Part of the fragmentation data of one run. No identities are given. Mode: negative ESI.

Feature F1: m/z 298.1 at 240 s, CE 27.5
254.0  100,
281.1  18,
183.1  8,
283.1  6,
279.1  6,
282.1  5,
264.9  4,
235.2  4,
255.0  4,
167.0  3,
257.4  3,
280.4  3,
238.0  3,
222.2  3,
173.1  2,
251.0  2,
219.1  2

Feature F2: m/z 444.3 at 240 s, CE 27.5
400.3  100,
426.2  68,
315.2  46,
314.2  38,
401.2  27,
427.3  21,
382.3  15,
146.0  13,
225.0  12,
399.7  11,
181.0  9,
316.3  8,
127.9  7,
385.2  7,
425.1  7,
413.2  5,
271.3  5,
383.5  5,
304.1  4,
415.2  3,
356.4  3,
367.2  3

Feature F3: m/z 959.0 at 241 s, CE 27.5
937.1  100,
943.7  100,
921.9  91,
936.3  71,
944.4  48,
912.8  24,
922.6  22,
934.7  19,
927.4  18,
938.1  13,
769.8  13,
928.7  13,
942.2  12,
747.8  11,
913.6  11,
907.2  11,
763.0  9,
784.3  7,
929.6  7,
906.5  6,
923.2  6,
945.2  6

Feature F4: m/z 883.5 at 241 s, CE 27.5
752.5  100,
753.4  37,
673.6  4,
632.5  3,
536.4  3,
708.4  3,
542.4  2

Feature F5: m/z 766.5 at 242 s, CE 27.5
756.3  100,
741.8  100,
752.1  89,
735.8  76,
745.7  76,
725.6  60,
751.5  54,
750.4  38,
746.7  25,
697.3  25,
742.6  21,
744.4  19,
687.2  18,
726.8  17,
707.5  17,
731.7  15,
721.9  8,
729.7  8,
739.5  7,
754.4  6,
688.2  6,
757.3  5

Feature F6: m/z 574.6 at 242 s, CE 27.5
563.6  100

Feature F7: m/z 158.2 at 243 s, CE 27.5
158.2  100

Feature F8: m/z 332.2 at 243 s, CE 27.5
245.0  100,
211.1  15,
246.1  8,
167.1  5,
313.4  3,
119.9  2

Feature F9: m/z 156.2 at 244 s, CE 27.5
156.3  100,
139.0  1,
137.1  1,
111.0  1,
127.1  1,
128.1  1,
83.1  1

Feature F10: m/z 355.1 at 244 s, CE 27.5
311.2  100,
237.0  29,
193.2  4,
267.3  3

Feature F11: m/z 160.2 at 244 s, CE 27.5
159.1  100,
160.2  15

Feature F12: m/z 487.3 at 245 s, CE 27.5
166.9  100,
469.3  80,
324.3  73,
470.4  56,
425.2  54,
413.4  48,
468.3  43,
415.2  41,
442.2  29,
323.1  28,
317.3  22,
189.0  22,
452.6  20,
222.1  19,
465.4  18,
454.4  16,
227.2  12,
273.0  12,
451.6  12,
444.4  11,
443.4  11,
458.3  11

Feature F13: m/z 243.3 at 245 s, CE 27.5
79.0  100,
225.1  34,
213.1  27,
199.1  23,
227.1  14,
198.3  13,
226.2  8,
181.2  8,
212.4  7,
125.1  6,
224.1  5,
203.6  5,
152.1  4,
184.0  4,
228.9  4,
214.1  4,
183.0  2,
215.2  2,
200.5  2,
240.9  2,
171.2  2

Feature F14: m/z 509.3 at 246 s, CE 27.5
491.2  100,
389.3  39,
492.2  29,
473.3  11,
390.4  9,
474.3  3

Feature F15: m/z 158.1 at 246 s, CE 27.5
158.1  100,
113.0  1,
139.0  1

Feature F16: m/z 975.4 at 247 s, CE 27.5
487.3  100,
567.2  36

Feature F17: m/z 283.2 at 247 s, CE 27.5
221.2  100,
265.2  65,
222.1  11,
266.2  9

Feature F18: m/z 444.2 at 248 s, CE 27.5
400.3  100,
426.3  36,
314.3  29,
401.4  23,
225.0  18,
181.2  9,
382.3  9,
315.3  7,
146.0  6,
427.2  6,
385.2  4,
425.3  3,
194.1  3,
399.0  3,
305.3  3,
128.1  2

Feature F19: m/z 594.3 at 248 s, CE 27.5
576.2  100,
496.3  52,
514.3  33,
577.3  27,
497.4  16,
515.5  10,
528.3  3,
478.4  2

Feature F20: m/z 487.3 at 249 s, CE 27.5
469.1  100,
442.2  45,
470.2  44,
324.3  40,
412.5  37,
444.3  25,
353.2  24,
326.1  24,
408.5  23,
414.4  21,
457.2  17,
348.3  16,
447.5  16,
388.5  16,
223.2  13,
398.2  12,
374.4  11,
407.1  11,
473.5  10,
418.2  10,
323.0  10,
264.9  9

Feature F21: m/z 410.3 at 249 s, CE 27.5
392.3  100,
281.2  83,
393.3  15,
282.2  15,
127.9  13,
366.2  12,
305.2  7,
391.2  6,
367.2  3

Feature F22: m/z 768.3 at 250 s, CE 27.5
748.6  100,
701.5  57,
752.5  53,
746.1  39,
737.4  38,
732.3  35,
722.7  32,
396.5  31,
623.4  29,
705.6  26,
725.0  24,
694.7  23,
756.2  23,
750.3  23,
695.3  21,
347.3  21,
592.3  18,
724.1  18,
607.6  18,
371.2  15,
524.3  14,
576.5  14

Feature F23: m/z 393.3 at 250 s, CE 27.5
313.3  100,
314.3  19,
375.3  2

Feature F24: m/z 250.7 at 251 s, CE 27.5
96.9  100,
206.3  35,
207.0  34,
233.1  21,
79.0  14,
179.1  12,
235.3  12,
208.2  10,
234.3  10,
189.1  8,
204.9  5,
220.0  5,
180.2  4,
218.1  4,
137.0  3,
140.3  3,
114.0  3,
195.2  3,
139.1  2,
236.3  2,
176.2  2

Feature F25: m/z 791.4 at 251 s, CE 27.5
766.8  100,
776.6  45,
777.5  4,
770.8  4,
766.1  3,
775.3  2

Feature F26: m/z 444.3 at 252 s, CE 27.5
426.3  100,
315.1  56,
400.3  55,
128.0  42,
401.3  28,
425.7  28,
146.0  26,
427.2  24,
414.3  23,
271.3  20,
316.3  17,
314.2  16,
382.2  13,
415.3  10,
354.2  10,
385.0  9,
225.0  8,
383.5  7,
357.5  6,
339.3  6,
272.4  5,
306.2  5

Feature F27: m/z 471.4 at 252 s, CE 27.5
396.3  100,
427.4  47,
409.3  42,
453.4  39,
352.3  35,
356.3  27,
397.3  22,
414.3  13,
428.4  11,
454.4  11,
410.3  10,
353.4  9,
357.4  8,
339.4  6,
321.3  4,
381.4  3,
383.4  3,
452.2  3,
380.6  2,
340.2  2,
378.4  2,
415.4  2

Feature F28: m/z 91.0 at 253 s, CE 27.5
90.9  100,
70.9  9,
59.0  6,
88.9  2

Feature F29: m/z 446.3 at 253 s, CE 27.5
428.2  100,
402.3  49,
127.9  28,
273.2  26,
429.4  25,
317.2  18,
403.3  14,
145.9  12,
384.4  7,
401.5  7,
318.2  5,
255.2  4,
274.3  4,
262.2  4,
385.2  2

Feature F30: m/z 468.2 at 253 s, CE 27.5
450.2  100,
168.0  50,
424.3  35,
451.3  31,
380.3  13,
449.2  8,
406.2  7,
425.3  7,
407.1  6,
423.6  5,
394.3  5,
440.9  4,
381.2  4,
168.9  4,
350.3  3,
291.2  3,
422.6  3,
452.3  3,
378.5  2,
339.2  2,
400.9  2,
150.0  2

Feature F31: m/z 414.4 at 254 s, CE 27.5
396.3  100,
339.3  82,
352.3  58,
370.3  38,
397.3  24,
355.2  20,
340.3  13,
321.3  12,
353.3  11,
371.2  11,
357.3  11,
277.3  10,
338.1  8,
378.3  5,
358.4  4,
356.1  3,
334.3  3,
322.2  3,
294.1  2

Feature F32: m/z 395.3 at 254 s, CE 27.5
351.1  100,
395.0  37,
350.2  29,
275.9  27,
333.2  23,
363.2  20,
377.3  19,
378.1  18,
307.4  16,
337.2  16,
367.1  16,
280.4  15,
309.3  15,
227.0  15,
277.1  15,
313.2  15,
360.3  15,
376.2  15,
245.3  14,
330.1  13,
314.8  13,
379.1  12

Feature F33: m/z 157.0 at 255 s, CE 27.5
157.0  100,
112.9  6,
139.1  4,
138.3  2,
114.3  2,
111.1  1,
112.0  1

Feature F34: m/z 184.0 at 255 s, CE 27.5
139.0  100,
165.1  49,
88.9  39,
140.1  20,
101.0  17,
68.9  15,
121.0  13,
125.1  13,
166.0  12,
153.2  10,
164.0  10,
123.0  8,
140.8  8,
109.0  6,
127.4  6,
155.0  6,
156.2  4,
119.9  4,
145.1  3,
180.7  3,
151.0  3,
96.9  3

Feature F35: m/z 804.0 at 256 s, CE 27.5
789.1  100,
773.4  85,
779.3  79,
789.7  76,
794.0  75,
779.9  62,
763.3  62,
784.1  59,
783.2  53,
764.2  37,
787.9  32,
735.1  28,
725.2  22,
774.2  17,
778.3  14,
777.2  13,
768.0  12,
782.2  11,
769.1  11,
750.1  9,
785.1  8,
757.9  8

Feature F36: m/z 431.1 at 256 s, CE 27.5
159.9  100,
304.1  32,
161.0  14,
288.2  7,
386.2  5,
325.3  5,
387.1  4,
305.1  4,
412.3  4,
391.3  3,
243.9  3,
413.3  3,
285.5  3,
355.2  2,
362.8  2,
370.2  2

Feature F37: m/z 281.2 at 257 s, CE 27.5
263.2  100

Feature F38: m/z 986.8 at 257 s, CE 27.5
971.8  100,
964.7  83,
949.9  69,
962.7  42,
955.6  23,
965.5  22,
956.7  21,
940.9  19,
950.7  18,
789.2  15,
972.6  14,
935.1  14,
963.7  12,
934.5  12,
804.3  10,
841.4  9,
970.6  9,
826.5  8,
810.6  7,
809.9  7,
831.9  7,
969.5  6

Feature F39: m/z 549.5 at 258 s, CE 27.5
463.4  100,
487.4  70,
531.4  49,
464.4  23,
488.4  19,
532.3  14,
415.5  4,
506.5  3,
305.1  3,
377.6  2

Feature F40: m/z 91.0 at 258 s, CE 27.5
90.9  100,
70.9  8,
59.0  6,
89.0  3

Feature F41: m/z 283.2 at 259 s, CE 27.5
239.1  100,
264.2  6,
265.1  5,
131.1  4,
195.1  3,
207.0  3,
240.1  2

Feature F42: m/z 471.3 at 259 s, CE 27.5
396.3  100,
453.4  55,
409.3  48,
427.4  46,
397.3  28,
454.5  16,
414.4  14,
428.4  14,
352.5  13,
356.3  13,
410.4  11,
339.3  8,
431.0  6,
357.3  6,
378.3  5,
321.2  4,
340.3  4,
452.1  4,
426.3  3,
353.4  3,
363.3  2,
277.3  2

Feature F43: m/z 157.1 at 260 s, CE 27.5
157.0  100,
113.1  7,
139.0  5,
129.1  2,
111.0  1,
112.1  1

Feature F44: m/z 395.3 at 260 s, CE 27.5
376.1  100,
351.0  83,
350.4  65,
377.3  33,
324.3  19,
368.1  19,
378.2  18,
323.2  17,
267.3  17,
358.5  17,
289.0  16,
365.3  15,
335.4  14,
352.0  14,
272.9  14,
302.2  13,
309.0  12,
369.0  12,
153.9  12,
124.7  11,
292.4  11,
318.4  11

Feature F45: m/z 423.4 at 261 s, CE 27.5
405.2  100,
406.2  70,
153.8  56,
378.3  48,
407.3  37,
379.1  29,
380.4  25,
409.3  24,
382.2  24,
404.4  23,
349.3  18,
333.8  16,
269.4  16,
329.2  15,
392.2  14,
338.4  13,
224.7  13,
212.9  13,
316.2  13,
211.3  12,
293.3  11,
377.4  11

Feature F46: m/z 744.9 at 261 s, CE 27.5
735.1  100,
703.6  11,
697.1  4,
699.8  4,
709.6  4

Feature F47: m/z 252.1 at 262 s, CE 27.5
126.0  100,
127.1  7,
207.0  6,
232.9  4,
98.0  4,
235.1  3,
195.1  2,
234.0  2

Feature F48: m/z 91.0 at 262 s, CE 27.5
90.9  100,
70.9  6,
59.0  5,
88.9  3

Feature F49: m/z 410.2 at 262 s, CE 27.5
281.2  100,
392.2  91,
366.0  21,
282.2  14,
393.3  13,
127.9  12,
365.0  10,
367.2  5,
252.2  4,
341.7  4,
391.1  3

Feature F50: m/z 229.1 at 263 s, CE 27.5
111.0  100,
185.0  29,
189.0  26,
154.9  9,
184.4  7,
210.9  6,
167.2  4,
210.2  3,
173.0  3,
83.1  2

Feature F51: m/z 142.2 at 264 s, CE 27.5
142.1  100,
127.1  3,
123.0  3,
113.0  2,
133.1  2,
99.1  2,
70.9  2,
101.0  2,
125.1  2,
103.0  1,
112.1  1,
100.0  1,
128.0  1

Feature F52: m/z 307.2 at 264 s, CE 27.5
259.1  100,
261.2  90,
262.2  21,
260.1  20,
279.0  13,
289.2  6,
233.2  5,
263.1  5,
245.0  4,
257.3  3,
280.1  2

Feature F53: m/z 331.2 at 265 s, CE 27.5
287.2  100,
269.2  62,
162.1  58,
313.2  35,
243.2  34,
288.3  17,
189.1  9,
314.2  8,
270.2  8,
163.1  6,
253.1  5,
244.3  4,
295.3  3

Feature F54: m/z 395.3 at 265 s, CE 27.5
351.2  100,
350.5  73,
376.5  72,
352.1  43,
365.2  35,
378.2  34,
379.2  30,
197.1  28,
341.1  28,
377.2  26,
220.1  25,
394.9  23,
166.9  20,
332.8  17,
289.1  17,
324.1  17,
236.9  16,
362.8  15,
368.3  14,
342.3  14,
358.3  12,
297.2  11

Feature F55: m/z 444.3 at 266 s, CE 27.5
426.2  100,
146.0  72,
315.2  61,
400.4  51,
127.9  45,
427.3  44,
271.2  21,
314.3  19,
401.4  14,
316.2  12,
382.3  10,
399.6  9,
253.1  7,
425.1  7,
129.0  6,
272.1  6,
385.2  6,
225.0  4,
349.3  4,
354.8  3,
296.1  3,
368.1  3

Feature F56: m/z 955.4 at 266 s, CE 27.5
937.8  100,
928.8  22,
934.0  19,
931.9  13,
929.5  6,
934.9  4,
941.2  3,
925.0  3,
923.0  2,
930.5  2

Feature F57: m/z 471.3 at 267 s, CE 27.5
453.2  100,
427.2  81,
439.8  65,
426.3  60,
154.1  50,
410.2  40,
331.3  39,
452.3  37,
395.3  36,
217.1  35,
261.2  35,
396.2  29,
302.6  28,
454.3  21,
328.0  21,
354.5  20,
384.0  18,
408.2  17,
377.4  17,
436.1  16,
332.3  15,
402.4  15

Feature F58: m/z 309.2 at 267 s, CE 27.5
247.2  100,
291.2  54,
248.2  13,
292.2  7,
265.2  4

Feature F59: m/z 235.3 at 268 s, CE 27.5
79.0  100,
220.1  44,
190.9  34,
177.3  7,
217.0  6,
172.3  6,
221.4  5,
174.7  4,
218.5  4,
178.1  4,
207.1  3,
208.8  3,
204.1  3,
148.9  3,
205.3  3,
109.3  3,
107.9  3,
201.9  3

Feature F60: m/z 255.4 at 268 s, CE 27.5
211.2  100,
212.2  57,
210.3  38,
236.9  30,
213.1  19,
255.2  18,
234.2  7,
151.1  7,
238.3  7,
196.9  5,
225.1  5,
127.1  3,
195.0  3,
154.9  3,
228.1  3,
209.1  3,
165.1  3,
193.1  3,
183.8  2

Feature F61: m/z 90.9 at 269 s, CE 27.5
91.1  100,
71.0  5,
59.0  3,
88.9  3

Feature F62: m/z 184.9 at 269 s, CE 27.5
167.1  100,
141.0  90,
185.2  79,
88.9  42,
166.3  24,
115.1  22,
140.2  18,
153.0  12,
123.0  11,
125.0  11,
164.6  10,
153.8  9,
137.2  7,
126.9  7,
154.9  6,
69.0  6,
139.5  5,
116.0  5,
95.1  5,
113.8  4,
109.0  4,
97.0  3

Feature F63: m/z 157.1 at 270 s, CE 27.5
157.0  100,
112.9  4,
139.1  4,
111.1  1,
129.0  1,
112.0  1,
126.9  1,
120.0  1,
99.0  1

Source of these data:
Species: Rattus norvegicus
Acquired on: Thermo Q Exactive Orbitrap
Run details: method: negative mode, reversed phase C18-PFP; material: brain tissue; chromatography: Reversed phase; ACE Excel 2 C18-PFP (100 x 2.1mm, 2um)
Dataset: Cocaine administration and withdrawal
